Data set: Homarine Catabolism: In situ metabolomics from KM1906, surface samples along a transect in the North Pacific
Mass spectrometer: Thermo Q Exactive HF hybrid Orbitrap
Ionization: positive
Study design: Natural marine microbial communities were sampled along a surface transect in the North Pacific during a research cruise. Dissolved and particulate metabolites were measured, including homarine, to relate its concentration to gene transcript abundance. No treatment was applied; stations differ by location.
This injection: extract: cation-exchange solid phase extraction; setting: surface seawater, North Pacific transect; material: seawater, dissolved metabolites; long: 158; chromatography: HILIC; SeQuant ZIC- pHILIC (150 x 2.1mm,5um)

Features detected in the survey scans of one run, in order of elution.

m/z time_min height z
95.019 2.79 2.5e4 -
198.128 2.79 2.4e4 -
339.088 2.79 2.2e4 -
709.516 2.79 2.0e4 -
302.306 2.79 1.6e4 -
186.197 2.80 2.9e4 -
155.118 2.80 2.4e4 -
153.069 2.80 1.9e4 -
126.128 2.80 1.9e4 -
181.097 2.80 1.6e4 -
137.035 2.82 7.6e4 -
99.045 2.82 1.9e4 -
552.871 2.82 1.9e4 -
493.328 2.82 1.8e4 -
140.082 2.82 1.8e4 -
401.888 2.82 1.7e4 -
287.952 2.82 1.7e4 -
88.096 2.85 2.1e4 -
521.359 2.85 1.6e4 -
123.056 2.86 6.3e4 -
139.075 2.86 2.1e4 -
68.050 2.86 1.8e4 -
155.045 2.88 9.9e4 -
129.067 2.88 6.2e4 -
124.057 2.88 4.4e4 -
126.057 2.88 4.1e4 -
202.108 2.88 2.0e4 -
125.066 2.88 1.7e4 -
257.153 2.90 4.9e4 -
124.112 2.90 2.2e4 -
104.107 2.90 2.0e4 -
262.144 2.90 1.8e4 -
185.117 2.90 1.6e4 -
242.045 2.91 2.8e4 -
256.166 2.91 2.3e4 -
249.185 2.91 1.9e4 -
202.050 2.91 1.9e4 -
183.102 2.91 1.6e4 -
460.270 2.91 1.6e4 -
123.060 2.93 2.7e4 -
